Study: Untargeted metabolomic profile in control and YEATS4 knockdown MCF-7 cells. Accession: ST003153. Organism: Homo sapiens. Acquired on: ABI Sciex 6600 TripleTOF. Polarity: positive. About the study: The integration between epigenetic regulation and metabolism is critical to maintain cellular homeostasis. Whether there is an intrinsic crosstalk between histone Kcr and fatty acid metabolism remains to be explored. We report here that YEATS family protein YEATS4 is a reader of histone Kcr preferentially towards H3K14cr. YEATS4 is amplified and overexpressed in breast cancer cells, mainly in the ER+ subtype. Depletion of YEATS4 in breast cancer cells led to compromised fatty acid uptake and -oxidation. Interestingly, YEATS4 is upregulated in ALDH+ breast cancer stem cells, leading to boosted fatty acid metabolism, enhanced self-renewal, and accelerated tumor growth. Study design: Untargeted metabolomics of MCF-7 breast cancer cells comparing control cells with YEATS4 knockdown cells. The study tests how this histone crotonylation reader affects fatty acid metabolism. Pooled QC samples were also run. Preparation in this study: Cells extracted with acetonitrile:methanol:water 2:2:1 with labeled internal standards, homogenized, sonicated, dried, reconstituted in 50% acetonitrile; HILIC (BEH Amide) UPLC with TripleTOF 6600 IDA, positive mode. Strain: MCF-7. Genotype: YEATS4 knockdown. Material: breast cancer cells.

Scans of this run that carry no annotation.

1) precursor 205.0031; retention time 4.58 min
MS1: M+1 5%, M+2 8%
(56.9670, 51%)
(72.0816, 7%)
(81.0473, 6%)
(85.9941, 9%)
(100.0088, 16%)
(115.0568, 4%)
(117.0614, 4%)
(118.0686, 29%)
(120.9307, 7%)
(130.0685, 4%)
(132.0829, 6%)
(142.0672, 6%)
(143.0790, 6%)
(144.0844, 11%)
(146.0649, 20%)
(161.9586, 4%)
(163.9716, 100%)
(181.9832, 4%)

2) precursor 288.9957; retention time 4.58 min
(56.9681, 3%)
(100.0088, 1%)
(163.9752, 100%)
(165.9698, 2%)
(181.9832, 6%)
(188.0177, 1%)
(243.9347, 1%)
(259.9695, 1%)
(271.9648, 1%)
(288.9914, 5%)

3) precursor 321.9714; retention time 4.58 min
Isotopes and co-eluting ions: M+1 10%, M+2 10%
(40.0231, 4%)
(56.9723, 4%)
(76.0238, 4%)
(98.9813, 8%)
(99.9863, 4%)
(142.0353, 4%)
(154.9011, 4%)
(160.0968, 4%)
(163.9734, 100%)
(170.0428, 4%)
(181.9813, 8%)
(196.9431, 8%)
(214.8316, 4%)
(214.9655, 23%)
(232.9267, 4%)
(234.9365, 8%)
(288.9962, 8%)
(305.2052, 8%)

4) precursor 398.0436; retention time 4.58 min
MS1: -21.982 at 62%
(86.0984, 16%)
(108.0210, 2%)
(126.0261, 16%)
(132.1023, 7%)
(148.0076, 100%)
(163.9716, 2%)
(191.0359, 2%)
(214.9614, 2%)
(232.9224, 2%)
(255.9877, 2%)
(273.0203, 62%)
(288.9938, 19%)
(291.0281, 4%)
(307.0002, 2%)
(366.4009, 2%)

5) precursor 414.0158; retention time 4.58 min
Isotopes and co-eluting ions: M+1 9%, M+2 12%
(148.0076, 1%)
(163.9734, 9%)
(288.9938, 100%)
(307.0100, 2%)
(414.0199, 2%)

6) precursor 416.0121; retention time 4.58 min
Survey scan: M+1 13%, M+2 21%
(71.0888, 1%)
(105.9134, 1%)
(120.0806, 3%)
(126.0261, 3%)
(163.9752, 14%)
(165.9752, 7%)
(166.0947, 3%)
(168.0493, 2%)
(271.9763, 2%)
(273.9593, 3%)
(288.9986, 100%)
(289.9981, 4%)
(290.9921, 86%)
(292.9901, 5%)
(307.0051, 5%)
(308.9980, 5%)
(414.0228, 5%)
(416.0183, 5%)

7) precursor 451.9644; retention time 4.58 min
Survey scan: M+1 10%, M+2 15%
(81.9863, 12%)
(86.0971, 12%)
(92.1178, 12%)
(120.0853, 24%)
(126.0166, 12%)
(157.0670, 12%)
(163.9770, 24%)
(165.9770, 12%)
(179.8774, 12%)
(251.0470, 12%)
(288.9866, 47%)
(290.9921, 86%)
(306.9608, 24%)
(326.9468, 24%)
(344.9455, 24%)
(393.0347, 24%)
(400.0282, 24%)
(451.9661, 100%)

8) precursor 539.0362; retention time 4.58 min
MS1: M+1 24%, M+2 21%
(126.0245, 2%)
(163.9806, 18%)
(288.9962, 39%)
(307.0100, 2%)
(414.0142, 100%)
(415.0156, 2%)
(451.9661, 1%)

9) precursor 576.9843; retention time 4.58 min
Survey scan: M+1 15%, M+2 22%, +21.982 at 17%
(72.0852, 2%)
(126.0277, 4%)
(129.1006, 2%)
(163.9860, 4%)
(184.0842, 2%)
(187.0957, 2%)
(200.0517, 2%)
(218.1400, 2%)
(251.0448, 4%)
(289.0033, 8%)
(388.0494, 4%)
(389.0523, 4%)
(414.0199, 20%)
(415.0128, 4%)
(451.9631, 100%)
(469.9850, 6%)
(500.2165, 4%)
(576.9769, 11%)

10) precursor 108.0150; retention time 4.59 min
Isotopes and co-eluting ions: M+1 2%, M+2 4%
(44.0531, 100%)
(46.0165, 86%)
(47.9692, 86%)
(49.9109, 86%)
(50.0808, 86%)
(51.9518, 86%)
(53.0495, 86%)
(54.9965, 86%)
(57.8882, 86%)
(58.0059, 86%)
(60.0084, 86%)
(62.9526, 86%)
(64.9723, 86%)
(65.0856, 100%)
(66.0563, 86%)
(74.9287, 86%)
(86.9219, 100%)
(97.9299, 100%)

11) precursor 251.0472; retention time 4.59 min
(44.0503, 4%)
(108.0151, 14%)
(126.0261, 100%)

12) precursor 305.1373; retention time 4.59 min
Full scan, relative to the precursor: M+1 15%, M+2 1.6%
(108.0136, 14%)
(110.0741, 16%)
(112.0899, 21%)
(124.0789, 12%)
(126.0261, 100%)
(150.0578, 28%)
(152.0753, 5%)
(156.0822, 6%)
(199.0928, 6%)
(214.1030, 7%)
(226.1073, 9%)
(232.1209, 6%)
(242.1010, 4%)
(243.1342, 14%)
(244.1169, 10%)
(270.0976, 19%)
(288.1081, 4%)
(305.1365, 6%)

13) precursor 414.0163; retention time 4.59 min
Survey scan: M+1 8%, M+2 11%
(163.9734, 6%)
(288.9962, 100%)
(307.0100, 4%)
(414.0170, 2%)

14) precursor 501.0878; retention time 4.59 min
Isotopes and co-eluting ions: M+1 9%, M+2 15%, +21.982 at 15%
(126.0261, 99%)
(163.9752, 2%)
(251.0470, 100%)
(288.9985, 8%)

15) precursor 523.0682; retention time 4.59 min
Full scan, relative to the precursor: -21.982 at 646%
(126.0261, 14%)
(148.0093, 100%)
(251.0447, 18%)
(273.0296, 51%)
(398.0377, 20%)

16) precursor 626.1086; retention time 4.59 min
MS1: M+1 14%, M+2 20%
(126.0261, 6%)
(251.0470, 100%)
(273.0296, 2%)
(376.0675, 17%)

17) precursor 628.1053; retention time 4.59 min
(126.0245, 8%)
(128.0250, 2%)
(251.0470, 100%)
(252.0478, 4%)
(253.0416, 33%)
(376.0675, 10%)
(378.0596, 10%)
(503.0808, 1%)

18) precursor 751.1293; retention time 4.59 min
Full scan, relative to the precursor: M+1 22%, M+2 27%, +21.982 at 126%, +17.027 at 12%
(126.0245, 7%)
(251.0470, 35%)
(253.0349, 4%)
(376.0702, 74%)
(378.0541, 1%)
(501.0907, 100%)
(626.1085, 8%)
(751.1400, 2%)

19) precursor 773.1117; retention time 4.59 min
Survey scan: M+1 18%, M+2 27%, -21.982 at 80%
(251.0425, 2%)
(273.0366, 2%)
(376.0620, 3%)
(398.0490, 19%)
(501.0844, 5%)
(523.0680, 100%)
(648.0794, 5%)
(773.1066, 4%)

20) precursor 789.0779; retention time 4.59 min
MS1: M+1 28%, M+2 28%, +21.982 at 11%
(90.0336, 1%)
(131.1623, 1%)
(163.9896, 2%)
(273.0319, 3%)
(288.9985, 3%)
(398.0518, 7%)
(414.0113, 54%)
(476.5337, 9%)
(523.0712, 21%)
(539.0372, 100%)
(539.5463, 2%)
(601.5382, 4%)
(602.0416, 2%)
(648.0901, 3%)
(664.0582, 37%)
(764.9573, 2%)
(773.1144, 2%)
(789.0765, 9%)

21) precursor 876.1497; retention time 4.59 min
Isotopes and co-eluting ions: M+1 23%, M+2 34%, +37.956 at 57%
(126.0277, 2%)
(251.0447, 10%)
(376.0648, 5%)
(414.0142, 2%)
(501.0812, 46%)
(539.0306, 3%)
(626.1085, 100%)
(664.0726, 1%)
(688.6105, 2%)
(751.1092, 10%)
(876.1608, 1%)

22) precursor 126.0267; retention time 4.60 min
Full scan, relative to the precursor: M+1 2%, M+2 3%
(42.0358, 3%)
(44.0522, 100%)
(45.0351, 1%)
(64.9711, 4%)
(78.9869, 2%)

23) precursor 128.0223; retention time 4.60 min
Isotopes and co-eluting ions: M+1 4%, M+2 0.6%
(42.0340, 4%)
(44.0512, 100%)
(45.0332, 1%)
(64.9711, 2%)
(66.9664, 4%)
(78.9857, 1%)
(80.9815, 2%)
(110.0107, 2%)
(126.0245, 2%)

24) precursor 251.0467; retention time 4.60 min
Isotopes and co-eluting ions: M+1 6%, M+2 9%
(44.0512, 4%)
(108.0151, 15%)
(126.0261, 100%)

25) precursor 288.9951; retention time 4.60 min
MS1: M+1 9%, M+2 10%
(108.0151, 11%)
(126.0261, 100%)
(163.9752, 59%)
(165.9661, 1%)
(181.9813, 3%)
(288.9914, 3%)

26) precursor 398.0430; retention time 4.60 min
(86.0997, 3%)
(126.0245, 14%)
(130.9821, 1%)
(132.1071, 3%)
(148.0093, 100%)
(163.9752, 6%)
(165.0206, 1%)
(175.9987, 1%)
(191.0397, 1%)
(255.9809, 1%)
(273.0157, 65%)
(288.9914, 10%)
(291.0281, 4%)
(292.9853, 3%)
(307.0051, 1%)
(398.0433, 3%)

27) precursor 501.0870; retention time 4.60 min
(126.0261, 100%)
(148.0093, 2%)
(251.0447, 83%)

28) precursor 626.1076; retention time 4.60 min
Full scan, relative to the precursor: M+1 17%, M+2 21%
(126.0245, 9%)
(251.0470, 100%)
(376.0702, 14%)

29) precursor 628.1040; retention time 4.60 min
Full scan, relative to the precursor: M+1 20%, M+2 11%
(126.0245, 13%)
(128.0202, 2%)
(251.0447, 100%)
(252.0455, 3%)
(253.0439, 38%)
(376.0675, 13%)
(377.0711, 2%)
(378.0651, 11%)
(501.0970, 1%)

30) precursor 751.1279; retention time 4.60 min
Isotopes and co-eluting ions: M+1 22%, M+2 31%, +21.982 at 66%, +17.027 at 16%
(126.0214, 5%)
(251.0447, 46%)
(253.0416, 4%)
(376.0675, 100%)
(501.0844, 97%)
(626.1015, 8%)

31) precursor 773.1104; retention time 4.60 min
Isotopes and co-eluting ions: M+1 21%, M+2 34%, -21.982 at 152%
(148.0093, 1%)
(251.0492, 3%)
(273.0342, 1%)
(376.0648, 4%)
(398.0461, 26%)
(501.0970, 3%)
(523.0712, 100%)
(648.0794, 4%)
(773.1105, 6%)

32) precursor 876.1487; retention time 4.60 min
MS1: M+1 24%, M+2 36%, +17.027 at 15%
(126.0293, 1%)
(251.0447, 8%)
(273.0273, 1%)
(376.0620, 6%)
(398.0433, 3%)
(501.0844, 62%)
(523.0680, 17%)
(532.4209, 1%)
(563.5996, 2%)
(624.1865, 2%)
(626.1085, 100%)
(626.6115, 1%)
(648.0794, 2%)
(674.0584, 1%)
(751.1207, 15%)
(773.1144, 2%)
(876.1566, 1%)

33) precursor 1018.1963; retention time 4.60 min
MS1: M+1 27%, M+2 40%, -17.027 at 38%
(251.0403, 2%)
(267.3010, 1%)
(376.0702, 2%)
(501.0938, 6%)
(626.1050, 18%)
(688.6179, 1%)
(751.1284, 60%)
(751.6447, 2%)
(752.1456, 1%)
(813.6382, 7%)
(814.1514, 3%)
(876.1483, 100%)
(876.6476, 2%)
(938.6667, 3%)
(1001.1727, 19%)

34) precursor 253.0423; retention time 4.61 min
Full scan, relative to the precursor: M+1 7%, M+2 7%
(44.0512, 6%)
(108.0152, 29%)
(108.9975, 1%)
(110.0122, 19%)
(110.9946, 1%)
(126.0277, 100%)
(127.0363, 1%)
(128.0235, 94%)
(171.0505, 1%)

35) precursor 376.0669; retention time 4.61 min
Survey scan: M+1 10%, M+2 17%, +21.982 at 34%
(108.0137, 2%)
(126.0246, 100%)
(128.0251, 2%)
(251.0471, 2%)

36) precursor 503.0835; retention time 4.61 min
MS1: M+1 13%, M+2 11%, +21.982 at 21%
(46.9344, 2%)
(85.9316, 2%)
(88.9290, 2%)
(108.0137, 2%)
(126.0230, 100%)
(127.0300, 4%)
(128.0203, 22%)
(157.8624, 2%)
(182.0952, 2%)
(229.7441, 2%)
(238.1441, 2%)
(251.0471, 36%)
(252.0412, 4%)
(252.2465, 2%)
(253.0440, 42%)
(258.1035, 2%)
(326.1927, 2%)
(328.6645, 2%)

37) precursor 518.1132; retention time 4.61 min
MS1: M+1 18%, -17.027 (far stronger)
(126.0246, 27%)
(251.0471, 100%)
(376.0704, 1%)

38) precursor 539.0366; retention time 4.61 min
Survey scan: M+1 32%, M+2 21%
(126.0262, 9%)
(163.9843, 19%)
(184.0843, 1%)
(251.0471, 47%)
(282.0646, 1%)
(283.0615, 1%)
(284.0720, 1%)
(288.9915, 50%)
(307.0052, 2%)
(376.0568, 1%)
(412.7600, 1%)
(414.0144, 100%)
(415.0216, 3%)
(417.0683, 1%)
(418.0533, 1%)
(420.6694, 1%)
(506.1307, 1%)

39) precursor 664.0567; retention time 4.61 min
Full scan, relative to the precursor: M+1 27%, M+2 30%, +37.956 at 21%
(123.0557, 1%)
(136.0714, 1%)
(163.9825, 2%)
(232.0847, 1%)
(288.9987, 4%)
(307.0102, 1%)
(400.9762, 1%)
(414.0201, 100%)
(415.0244, 1%)
(428.0634, 2%)
(476.5248, 2%)
(524.0941, 1%)
(539.0309, 2%)
(539.2789, 1%)
(542.0926, 1%)
(664.0477, 1%)

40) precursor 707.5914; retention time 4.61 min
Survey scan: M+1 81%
(126.0293, 4%)
(136.8660, 2%)
(172.9674, 1%)
(182.0535, 1%)
(184.0976, 1%)
(186.0650, 1%)
(202.1384, 1%)
(209.8249, 1%)
(216.1934, 1%)
(251.0516, 4%)
(395.0379, 100%)
(414.0172, 20%)
(457.5526, 19%)
(457.9766, 4%)
(520.0610, 2%)
(523.0876, 2%)
(576.9705, 2%)
(582.9711, 4%)

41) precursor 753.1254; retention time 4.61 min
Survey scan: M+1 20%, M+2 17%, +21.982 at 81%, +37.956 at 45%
(143.0573, 6%)
(158.9006, 6%)
(182.0914, 6%)
(187.9445, 6%)
(198.8233, 6%)
(200.9393, 11%)
(237.9707, 6%)
(251.0449, 43%)
(253.0440, 17%)
(376.0622, 100%)
(378.0708, 52%)
(395.0407, 48%)
(485.8967, 11%)
(501.0784, 69%)
(502.0824, 11%)
(503.0874, 86%)
(627.1151, 11%)
(628.1008, 11%)

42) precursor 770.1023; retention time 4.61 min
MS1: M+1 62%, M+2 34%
(136.1501, 4%)
(170.1749, 4%)
(251.0427, 14%)
(253.0507, 11%)
(376.0732, 14%)
(378.0708, 11%)
(395.0407, 88%)
(457.5466, 100%)
(458.0608, 7%)
(501.0878, 28%)
(502.0824, 11%)
(503.0843, 45%)
(520.0513, 50%)
(582.5708, 14%)
(628.1079, 18%)
(628.8372, 7%)
(645.3386, 7%)
(753.4147, 18%)

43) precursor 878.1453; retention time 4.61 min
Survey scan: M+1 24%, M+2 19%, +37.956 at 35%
(157.1411, 5%)
(162.8166, 5%)
(187.2304, 5%)
(251.0493, 5%)
(376.0704, 16%)
(378.0735, 10%)
(395.0491, 10%)
(457.5526, 21%)
(501.0784, 40%)
(502.1013, 16%)
(503.0811, 36%)
(520.0577, 10%)
(520.5578, 10%)
(626.0878, 46%)
(628.1044, 100%)
(751.1173, 10%)
(753.0945, 16%)
(856.1512, 10%)

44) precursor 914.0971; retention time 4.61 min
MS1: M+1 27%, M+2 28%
(46.9296, 2%)
(182.0876, 2%)
(192.1954, 1%)
(209.8859, 1%)
(288.9963, 1%)
(414.0201, 4%)
(503.0811, 3%)
(539.0472, 20%)
(601.5420, 3%)
(626.1159, 2%)
(628.1219, 2%)
(664.0513, 48%)
(664.5657, 2%)
(726.5782, 2%)
(727.0783, 2%)
(786.6470, 2%)
(789.0770, 100%)
(914.1066, 2%)

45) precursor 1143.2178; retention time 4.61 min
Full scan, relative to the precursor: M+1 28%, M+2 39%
(234.2306, 2%)
(238.7648, 2%)
(284.0175, 2%)
(313.8914, 2%)
(314.9181, 2%)
(321.0857, 2%)
(335.7624, 2%)
(456.7053, 2%)
(517.2732, 2%)
(626.0983, 5%)
(664.0549, 15%)
(751.1135, 12%)
(789.0770, 27%)
(876.1488, 46%)
(1001.1511, 100%)
(1002.2007, 5%)
(1018.2141, 12%)
(1126.1843, 19%)

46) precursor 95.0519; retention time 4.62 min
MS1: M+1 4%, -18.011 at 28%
(41.0458, 5%)
(45.0144, 5%)
(46.0747, 5%)
(49.0105, 5%)
(50.0252, 5%)
(51.0261, 22%)
(51.9670, 5%)
(53.0424, 16%)
(54.0388, 5%)
(55.0185, 5%)
(55.9659, 5%)
(63.8927, 5%)
(65.0403, 11%)
(66.0484, 5%)
(67.0561, 16%)
(77.0394, 100%)
(78.9358, 5%)
(95.0530, 22%)

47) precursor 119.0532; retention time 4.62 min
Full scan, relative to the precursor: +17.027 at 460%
(41.0413, 3%)
(46.9980, 5%)
(49.0115, 3%)
(51.0241, 4%)
(55.0581, 9%)
(56.0585, 30%)
(57.0551, 4%)
(58.0648, 4%)
(59.0693, 5%)
(62.0161, 3%)
(63.0251, 4%)
(65.0403, 100%)
(72.0817, 6%)
(73.0850, 18%)
(75.0248, 6%)
(89.0403, 3%)
(91.0567, 100%)
(119.0542, 5%)

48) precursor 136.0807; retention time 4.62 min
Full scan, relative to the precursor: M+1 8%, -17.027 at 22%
(65.0392, 16%)
(77.0394, 4%)
(79.0557, 2%)
(91.0567, 100%)
(94.0432, 2%)
(107.0519, 20%)
(117.0599, 3%)
(118.0687, 1%)
(119.0526, 3%)

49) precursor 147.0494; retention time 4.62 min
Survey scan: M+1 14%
(41.0386, 1%)
(55.0174, 1%)
(56.0522, 2%)
(57.0710, 1%)
(63.0240, 1%)
(64.9304, 2%)
(65.0403, 37%)
(67.0561, 4%)
(73.0886, 1%)
(77.0406, 3%)
(84.0814, 16%)
(91.0580, 100%)
(103.0562, 4%)
(107.0475, 3%)
(117.0614, 1%)
(118.0473, 1%)
(119.0526, 26%)
(129.0464, 1%)

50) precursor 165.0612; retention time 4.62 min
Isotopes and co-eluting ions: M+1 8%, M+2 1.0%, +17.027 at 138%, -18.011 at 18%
(51.0221, 1%)
(53.0393, 7%)
(65.0392, 9%)
(67.0538, 2%)
(77.0406, 64%)
(81.0739, 3%)
(82.9998, 22%)
(91.0567, 57%)
(94.0459, 3%)
(95.0517, 100%)
(101.0106, 3%)
(103.0562, 4%)
(105.0460, 4%)
(109.0679, 3%)
(111.0065, 12%)
(119.0511, 35%)
(120.0607, 1%)
(123.0480, 31%)

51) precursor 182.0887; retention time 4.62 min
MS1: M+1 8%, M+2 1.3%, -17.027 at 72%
(65.0414, 1%)
(77.0406, 7%)
(91.0567, 100%)
(95.0517, 31%)
(103.0577, 1%)
(107.0519, 4%)
(109.0694, 1%)
(118.0687, 2%)
(119.0526, 49%)
(123.0480, 35%)
(136.0812, 33%)
(147.0500, 2%)

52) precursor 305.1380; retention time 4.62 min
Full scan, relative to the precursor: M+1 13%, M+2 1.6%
(91.0567, 62%)
(95.0530, 20%)
(110.0741, 55%)
(112.0900, 59%)
(119.0542, 40%)
(123.0480, 25%)
(124.0806, 23%)
(136.0812, 27%)
(150.0596, 100%)
(156.0805, 18%)
(199.0949, 18%)
(214.1073, 30%)
(226.1075, 32%)
(232.1168, 31%)
(243.1343, 32%)
(244.1170, 29%)
(270.0978, 57%)
(305.1391, 15%)

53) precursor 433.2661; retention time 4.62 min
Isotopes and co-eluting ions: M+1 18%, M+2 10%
(83.0626, 20%)
(86.0998, 14%)
(95.0599, 16%)
(110.0726, 60%)
(112.0915, 66%)
(124.0790, 51%)
(150.0561, 100%)
(199.0929, 44%)
(200.0876, 24%)
(214.1031, 54%)
(226.1053, 70%)
(232.1146, 45%)
(242.1033, 23%)
(243.1365, 59%)
(244.1148, 68%)
(261.1470, 17%)
(270.1001, 72%)
(288.1154, 30%)

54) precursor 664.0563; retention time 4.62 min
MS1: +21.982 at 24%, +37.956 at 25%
(72.9313, 1%)
(86.0985, 1%)
(136.0763, 1%)
(163.9843, 1%)
(183.0903, 3%)
(212.9367, 1%)
(232.1018, 3%)
(236.0062, 1%)
(288.9939, 3%)
(348.0928, 3%)
(414.0172, 100%)
(428.0605, 6%)
(476.5186, 3%)
(477.0157, 3%)
(524.0781, 6%)
(539.0472, 3%)
(542.0893, 3%)
(622.1730, 3%)

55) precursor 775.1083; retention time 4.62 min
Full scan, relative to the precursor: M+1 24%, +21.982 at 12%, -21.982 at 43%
(133.0863, 9%)
(148.0025, 9%)
(163.9825, 9%)
(169.9916, 9%)
(195.9367, 9%)
(198.9105, 9%)
(273.0204, 18%)
(275.0188, 9%)
(288.9891, 9%)
(398.0604, 26%)
(400.0480, 26%)
(414.0115, 99%)
(523.0715, 91%)
(525.0662, 100%)
(587.9801, 18%)
(650.1207, 18%)
(664.3881, 18%)
(684.0529, 18%)

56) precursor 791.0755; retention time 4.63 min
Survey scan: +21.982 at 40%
(135.8764, 12%)
(169.9201, 12%)
(250.1950, 12%)
(251.0627, 12%)
(260.1555, 12%)
(263.8451, 12%)
(291.0067, 12%)
(376.0568, 12%)
(380.2765, 12%)
(414.0115, 59%)
(416.0070, 100%)
(421.2893, 12%)
(525.0533, 35%)
(539.0407, 67%)
(541.0264, 96%)
(606.1904, 23%)
(664.0730, 35%)
(666.0483, 47%)

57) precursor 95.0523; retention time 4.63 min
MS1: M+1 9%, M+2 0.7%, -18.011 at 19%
(40.0133, 2%)
(41.0413, 5%)
(44.0643, 2%)
(46.9218, 2%)
(48.9996, 2%)
(50.0191, 5%)
(51.0250, 47%)
(53.0413, 7%)
(54.0367, 5%)
(55.0205, 5%)
(56.9617, 2%)
(64.0478, 2%)
(65.0402, 7%)
(65.9980, 2%)
(67.0583, 2%)
(74.0263, 2%)
(77.0406, 100%)
(95.0529, 7%)

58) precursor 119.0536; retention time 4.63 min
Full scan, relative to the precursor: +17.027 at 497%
(40.0284, 3%)
(41.0395, 3%)
(42.0349, 3%)
(43.0394, 3%)
(51.0240, 2%)
(54.0439, 2%)
(55.0549, 37%)
(56.0594, 100%)
(57.0582, 15%)
(58.0605, 20%)
(63.0239, 6%)
(65.0391, 93%)
(72.0840, 15%)
(73.0861, 75%)
(75.0260, 9%)
(89.0376, 3%)
(91.0566, 78%)
(119.0540, 4%)

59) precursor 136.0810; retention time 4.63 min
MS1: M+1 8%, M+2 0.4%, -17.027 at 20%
(65.0391, 14%)
(77.0393, 4%)
(79.0556, 2%)
(91.0566, 100%)
(94.0431, 2%)
(107.0517, 15%)
(117.0598, 2%)
(119.0509, 2%)

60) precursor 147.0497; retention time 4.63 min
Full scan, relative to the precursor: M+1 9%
(42.0340, 1%)
(53.0372, 1%)
(55.0215, 2%)
(56.0510, 2%)
(64.9281, 2%)
(65.0402, 52%)
(67.0572, 2%)
(69.0618, 1%)
(74.0251, 1%)
(77.0418, 6%)
(79.0206, 1%)
(84.0826, 32%)
(91.0553, 100%)
(101.0416, 3%)
(103.0575, 3%)
(105.0459, 2%)
(107.0517, 3%)
(119.0509, 31%)

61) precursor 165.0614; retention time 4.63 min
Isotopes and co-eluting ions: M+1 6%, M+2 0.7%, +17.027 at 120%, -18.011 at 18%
(51.0240, 1%)
(53.0413, 4%)
(65.0402, 8%)
(67.0561, 1%)
(77.0406, 47%)
(81.0700, 1%)
(82.9997, 14%)
(91.0566, 44%)
(94.0431, 2%)
(95.0516, 100%)
(101.0119, 2%)
(103.0561, 3%)
(105.0473, 3%)
(109.0663, 3%)
(111.0063, 7%)
(119.0509, 27%)
(123.0462, 21%)
(147.0464, 1%)

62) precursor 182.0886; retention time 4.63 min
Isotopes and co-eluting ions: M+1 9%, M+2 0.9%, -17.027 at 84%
(65.0402, 1%)
(77.0406, 7%)
(91.0566, 100%)
(95.0529, 35%)
(103.0561, 2%)
(107.0517, 4%)
(109.0663, 2%)
(118.0685, 2%)
(119.0525, 54%)
(123.0478, 39%)
(136.0811, 33%)
(147.0498, 2%)

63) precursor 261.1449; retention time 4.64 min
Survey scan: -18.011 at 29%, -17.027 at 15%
(53.0413, 2%)
(56.9648, 1%)
(65.0402, 1%)
(77.0406, 6%)
(91.0566, 100%)
(95.0516, 31%)
(98.9784, 2%)
(103.0575, 1%)
(107.0532, 5%)
(109.0678, 2%)
(118.0685, 2%)
(119.0525, 45%)
(123.0494, 39%)
(133.0002, 1%)
(136.0811, 36%)
(147.0481, 3%)
(147.9886, 1%)
(206.0169, 3%)

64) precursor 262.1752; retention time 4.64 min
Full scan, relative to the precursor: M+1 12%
(55.0559, 2%)
(57.0349, 2%)
(60.0813, 8%)
(73.0681, 2%)
(83.0548, 2%)
(85.0298, 100%)
(101.0642, 3%)
(103.0418, 10%)
(136.0811, 1%)
(144.1079, 3%)
(147.9852, 1%)
(159.0706, 2%)
(262.1787, 3%)

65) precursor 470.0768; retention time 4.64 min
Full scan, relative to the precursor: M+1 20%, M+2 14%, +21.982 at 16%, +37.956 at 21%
(51.9011, 3%)
(68.0193, 3%)
(74.0396, 3%)
(110.0740, 16%)
(119.0540, 3%)
(121.9916, 3%)
(126.0607, 3%)
(136.0794, 13%)
(147.0464, 6%)
(156.0839, 13%)
(163.9769, 6%)
(165.0602, 13%)
(182.0874, 24%)
(288.9912, 100%)
(307.0024, 6%)
(308.1189, 6%)
(345.0522, 36%)
(451.9867, 6%)

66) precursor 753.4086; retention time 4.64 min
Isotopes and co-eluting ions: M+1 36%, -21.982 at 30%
(165.0602, 1%)
(169.9914, 1%)
(182.0855, 1%)
(289.0007, 2%)
(345.0575, 1%)
(512.0630, 1%)
(572.0820, 1%)
(693.1426, 1%)
(751.0663, 1%)
(753.4022, 100%)

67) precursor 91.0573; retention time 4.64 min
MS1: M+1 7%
(40.9225, 1%)
(41.0413, 4%)
(50.0171, 3%)
(51.0250, 4%)
(53.0055, 1%)
(61.0130, 1%)
(62.0161, 3%)
(63.0239, 25%)
(65.0414, 100%)
(76.0336, 1%)
(89.0442, 1%)
(91.0553, 33%)

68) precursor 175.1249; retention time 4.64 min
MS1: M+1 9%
(43.0311, 2%)
(55.0236, 1%)
(58.9958, 1%)
(60.0595, 9%)
(70.0663, 100%)
(71.0520, 3%)
(72.0816, 3%)
(78.0492, 1%)
(84.0800, 2%)
(85.0117, 1%)
(88.0233, 2%)
(91.0539, 1%)
(98.0648, 3%)
(102.0414, 2%)
(103.0547, 1%)
(112.0899, 2%)
(116.0750, 4%)
(130.1021, 4%)

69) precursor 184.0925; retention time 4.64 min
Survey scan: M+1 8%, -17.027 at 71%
(82.9997, 24%)
(91.0566, 100%)
(92.0598, 27%)
(93.0657, 37%)
(95.0529, 21%)
(96.0544, 14%)
(97.0556, 24%)
(101.0105, 9%)
(111.0063, 18%)
(119.0509, 33%)
(120.0544, 10%)
(121.0589, 33%)
(123.0462, 17%)
(124.0507, 11%)
(125.0513, 35%)
(136.0811, 22%)
(137.0846, 10%)
(138.0852, 33%)

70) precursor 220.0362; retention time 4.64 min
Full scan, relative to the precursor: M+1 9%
(56.9670, 80%)
(83.0010, 40%)
(85.0285, 100%)
(91.0553, 80%)
(92.0598, 60%)
(102.9748, 40%)
(121.0574, 40%)
(125.0513, 40%)
(130.0700, 40%)
(133.0018, 80%)
(136.1122, 40%)
(138.0869, 40%)
(144.9713, 40%)
(147.0277, 40%)
(157.0810, 60%)
(177.1434, 40%)
(185.0769, 80%)
(206.0210, 100%)

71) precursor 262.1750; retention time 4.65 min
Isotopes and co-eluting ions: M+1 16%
(55.0580, 1%)
(57.0349, 2%)
(60.0846, 3%)
(73.0657, 2%)
(83.0522, 2%)
(85.0298, 100%)
(101.0614, 7%)
(103.0418, 11%)
(144.1045, 3%)
(159.0688, 2%)
(203.0984, 1%)
(262.1765, 3%)

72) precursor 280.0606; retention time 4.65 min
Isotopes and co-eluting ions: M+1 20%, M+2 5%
(56.9659, 26%)
(57.0710, 12%)
(85.0298, 36%)
(98.9784, 100%)
(132.9986, 16%)
(147.0141, 33%)
(147.9869, 57%)
(149.0265, 26%)
(150.0318, 14%)
(163.0137, 12%)
(172.0092, 10%)
(174.0279, 19%)
(176.0434, 12%)
(179.9772, 7%)
(192.0394, 12%)
(202.0243, 47%)
(206.0189, 61%)
(220.0370, 37%)

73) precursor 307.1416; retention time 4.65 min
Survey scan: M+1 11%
(110.0725, 7%)
(111.0759, 6%)
(112.0899, 12%)
(119.0525, 14%)
(123.0462, 26%)
(136.0794, 95%)
(147.0481, 26%)
(150.0611, 11%)
(151.0613, 15%)
(152.0630, 15%)
(156.0839, 6%)
(157.0845, 6%)
(165.0602, 100%)
(182.0836, 14%)
(200.0894, 6%)
(228.1129, 10%)
(246.1234, 8%)
(272.1013, 15%)

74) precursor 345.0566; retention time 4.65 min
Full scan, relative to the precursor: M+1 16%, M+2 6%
(98.9770, 4%)
(119.0525, 2%)
(122.0009, 2%)
(123.0416, 2%)
(129.1053, 2%)
(136.0811, 5%)
(140.0075, 3%)
(156.0400, 5%)
(163.9733, 100%)
(165.0602, 6%)
(168.0000, 18%)
(175.9800, 3%)
(181.9831, 6%)
(216.0630, 3%)
(239.0795, 3%)
(257.0950, 3%)
(285.0816, 10%)
(300.0344, 12%)
